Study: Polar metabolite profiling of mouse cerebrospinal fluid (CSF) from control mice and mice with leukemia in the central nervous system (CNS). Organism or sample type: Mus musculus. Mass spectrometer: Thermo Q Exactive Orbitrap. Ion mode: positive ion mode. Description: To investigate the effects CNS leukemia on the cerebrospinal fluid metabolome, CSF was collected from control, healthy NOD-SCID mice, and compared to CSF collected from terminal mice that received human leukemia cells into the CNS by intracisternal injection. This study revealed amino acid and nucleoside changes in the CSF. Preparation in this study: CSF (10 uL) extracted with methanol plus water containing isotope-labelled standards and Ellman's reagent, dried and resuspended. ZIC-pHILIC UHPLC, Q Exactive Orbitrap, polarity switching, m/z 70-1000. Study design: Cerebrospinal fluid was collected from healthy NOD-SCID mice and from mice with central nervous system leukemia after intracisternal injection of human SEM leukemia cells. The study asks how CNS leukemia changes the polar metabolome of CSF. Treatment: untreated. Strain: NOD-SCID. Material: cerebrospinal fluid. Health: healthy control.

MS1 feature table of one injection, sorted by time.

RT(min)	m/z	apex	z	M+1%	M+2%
1.82	392.253	7.9e5	-	-	-
1.82	536.211	6.5e5	-	-	-
1.82	468.388	6.4e5	1	33	-
1.82	434.311	4.6e5	-	-	-
1.82	397.200	3.3e5	-	-	-
1.82	77.038	2.9e5	-	-	-
1.82	449.991	2.7e5	-	-	-
1.82	292.175	2.7e5	-	-	-
1.82	796.567	2.2e5	-	-	-
1.85	119.085	2.5e6	-	-	-
1.85	104.070	1.9e6	-	-	-
1.85	564.241	1.5e6	-	-	-
1.85	281.137	1.3e6	-	-	-
1.85	343.198	1.3e6	-	-	-
1.85	866.038	1.2e6	1	48	-
1.85	530.071	1.2e6	1	30	-
1.85	485.268	1.1e6	-	-	-
1.85	458.233	1.1e6	-	-	-
1.85	98.984	1.0e6	-	-	-
1.85	446.216	9.1e5	-	-	-
1.85	406.999	9.1e5	-	-	-
1.85	768.535	8.8e5	-	-	-
1.85	425.009	8.3e5	-	-	-
1.85	304.174	8.0e5	-	-	-
1.85	429.190	7.4e5	-	-	-
1.85	135.080	7.2e5	-	-	-
1.85	441.206	7.0e5	-	-	-
1.85	494.938	6.5e5	-	-	-
1.85	302.170	6.1e5	-	-	-
1.85	685.388	5.8e5	-	-	-
1.85	327.007	5.2e5	-	-	-
1.85	329.004	5.2e5	-	-	-
1.85	267.195	4.8e5	-	-	-
1.85	445.051	4.6e5	-	-	-
1.85	342.263	4.5e5	-	-	-
1.85	536.284	4.4e5	-	-	-
1.85	356.278	4.4e5	-	-	-
1.85	378.967	4.1e5	-	-	-
1.85	321.241	4.0e5	-	-	-
1.85	300.179	3.7e5	-	-	-
1.85	518.274	3.5e5	-	-	-
1.85	277.179	3.4e5	-	-	-
1.85	253.179	3.4e5	-	-	-
1.85	372.237	3.3e5	-	-	-
1.85	155.046	3.2e5	-	-	-
1.85	412.326	3.2e5	-	-	-
1.85	308.279	3.1e5	-	-	-
1.85	322.294	2.9e5	-	-	-
1.85	249.184	2.6e5	-	-	-
1.88	319.226	2.5e6	1	20	-
1.88	476.263	2.5e6	1	27	-
1.88	474.248	1.2e6	1	30	-
1.88	256.263	1.1e6	-	-	-
1.88	290.170	1.1e6	-	-	-
1.88	473.263	1.0e6	-	-	-
1.88	448.231	1.0e6	-	-	-
1.88	437.192	7.3e5	-	-	-
1.88	396.273	6.9e5	-	-	-
1.88	354.263	6.4e5	-	-	-
1.88	398.240	6.3e5	-	-	-
1.88	299.161	5.7e5	-	-	-
1.88	398.289	5.2e5	-	-	-
1.88	337.236	5.0e5	-	-	-
1.88	438.971	4.9e5	-	-	-
1.88	368.279	4.8e5	-	-	-
1.88	449.306	4.7e5	-	-	-
1.88	265.179	4.7e5	-	-	-
1.88	340.247	4.6e5	-	-	-
1.88	374.202	4.5e5	-	-	-
1.88	159.065	4.4e5	-	-	-
1.88	434.083	4.4e5	-	-	-
1.88	295.189	4.3e5	-	-	-
1.88	352.247	4.0e5	-	-	-
1.88	298.200	4.0e5	-	-	-
1.88	171.138	3.9e5	-	-	-
1.88	297.132	3.7e5	-	-	-
1.88	773.490	3.6e5	-	-	-
1.88	376.233	3.5e5	-	-	-
1.88	330.263	3.5e5	-	-	-
1.88	358.222	3.4e5	-	-	-
1.88	279.158	2.9e5	-	-	-
1.88	336.252	2.9e5	-	-	-
1.88	414.284	2.9e5	-	-	-
1.88	370.294	2.7e5	-	-	-
1.88	672.406	2.3e5	-	-	-
1.90	254.174	7.3e5	-	-	-
1.90	308.104	6.9e5	-	-	-
1.90	123.080	5.9e5	-	-	-
1.90	376.175	5.8e5	-	-	-
1.90	218.138	5.4e5	-	-	-
1.90	364.283	4.7e5	-	-	-
1.90	373.182	4.4e5	-	-	-
1.90	293.174	3.6e5	-	-	-
1.90	370.258	3.4e5	-	-	-
1.90	123.117	2.8e5	-	-	-
1.90	310.221	2.7e5	-	-	-
1.90	386.253	2.7e5	-	-	-
1.93	192.138	1.9e6	-	-	-
1.93	270.242	1.7e6	-	-	-
1.93	300.216	1.6e6	-	-	-
1.93	284.221	9.5e5	-	-	-
1.93	202.118	9.1e5	-	-	-
1.93	269.137	8.5e5	-	-	-
1.93	549.977	8.3e5	-	-	-
1.93	314.195	7.4e5	-	-	-
1.93	394.185	6.8e5	-	-	-
1.93	452.284	6.5e5	-	-	-
1.93	567.003	4.7e5	-	-	-
1.93	783.517	4.1e5	-	-	-
1.95	398.099	2.6e6	-	-	-
1.95	274.110	2.3e6	-	-	-
1.95	191.164	1.4e6	-	-	-
1.95	309.226	1.2e6	-	-	-
1.95	113.060	1.1e6	-	-	-
1.95	504.263	1.1e6	-	-	-
1.95	335.220	5.9e5	-	-	-
1.98	173.081	2.4e6	-	-	-
1.98	234.133	2.3e6	-	-	-
1.98	363.091	1.7e6	-	-	-
1.98	378.987	1.7e6	-	-	-
1.98	560.264	1.2e6	-	-	-
1.98	892.974	9.9e5	-	-	-
1.98	159.076	5.7e5	-	-	-
2.01	239.994	2.0e6	-	-	-
2.01	238.056	1.9e6	-	-	-
2.01	674.326	1.2e6	-	-	-
2.01	520.332	1.1e6	-	-	-
2.01	238.151	8.6e5	-	-	-
2.03	167.045	1.8e6	-	-	-
2.03	210.148	1.3e6	-	-	-
2.03	252.078	1.2e6	-	-	-
2.06	326.114	2.7e6	-	-	-
2.06	128.015	2.5e6	-	-	-
2.06	360.201	2.4e6	-	-	-
2.06	239.112	2.2e6	-	-	-
2.06	348.064	1.9e6	-	-	-
2.06	154.023	1.3e6	-	-	-
2.06	167.007	1.1e6	-	-	-
2.06	236.093	1.0e6	-	-	-
2.06	91.697	8.9e5	-	-	-
2.06	209.092	8.3e5	-	-	-
2.06	393.208	7.5e5	-	-	-
2.09	143.085	1.1e6	-	-	-
2.09	154.077	1.1e6	-	-	-
2.11	128.062	2.3e6	-	-	-
2.11	226.179	2.0e6	-	-	-
2.11	238.129	2.0e6	-	-	-
2.11	129.070	1.6e6	-	-	-
2.11	242.174	1.5e6	-	-	-
2.11	141.010	1.4e6	-	-	-
2.11	153.070	1.4e6	-	-	-
2.11	343.295	1.3e6	-	-	-
2.11	616.284	1.2e6	-	-	-
2.14	251.111	2.1e6	-	-	-
2.14	193.143	2.0e6	-	-	-
2.14	223.993	1.5e6	-	-	-
2.14	248.082	1.4e6	-	-	-
2.14	267.115	1.4e6	-	-	-
2.14	213.098	1.3e6	-	-	-
2.14	289.109	1.1e6	-	-	-
2.14	204.138	1.1e6	-	-	-
2.14	137.015	7.1e5	-	-	-
2.14	255.091	6.9e5	-	-	-
2.17	504.239	2.2e6	-	-	-
2.17	238.138	2.2e6	-	-	-
2.17	116.062	1.9e6	-	-	-
2.17	328.232	1.8e6	-	-	-
2.17	305.104	1.4e6	-	-	-
2.17	263.134	1.3e6	-	-	-
2.17	502.223	1.3e6	-	-	-
2.17	349.182	1.3e6	-	-	-
2.17	122.096	9.8e5	-	-	-
2.17	130.077	9.3e5	-	-	-
2.19	221.169	2.1e6	-	-	-
2.19	138.994	1.6e6	-	-	-
2.19	284.206	1.6e6	-	-	-
2.19	224.173	1.5e6	-	-	-
2.19	169.072	1.3e6	-	-	-
2.19	231.108	1.1e6	-	-	-
2.19	233.124	1.0e6	-	-	-
2.19	395.174	8.4e5	-	-	-
2.22	208.069	2.4e6	-	-	-
2.22	256.175	1.8e6	-	-	-
2.22	339.110	1.7e6	-	-	-
2.22	312.099	1.3e6	-	-	-
2.22	357.161	1.3e6	-	-	-
2.22	272.185	1.2e6	-	-	-
2.22	335.166	9.2e5	-	-	-
2.22	388.072	8.9e5	-	-	-
2.25	352.141	1.6e6	-	-	-
2.25	223.996	1.1e6	-	-	-
2.25	209.063	9.6e5	-	-	-
2.27	151.086	2.3e6	-	-	-
2.27	224.028	1.0e6	-	-	-
2.27	224.055	9.7e5	-	-	-
2.27	141.070	6.7e5	-	-	-
2.30	222.031	2.5e6	-	-	-
2.30	181.079	1.3e6	-	-	-
2.30	252.097	7.8e5	-	-	-
2.30	222.095	5.9e5	-	-	-
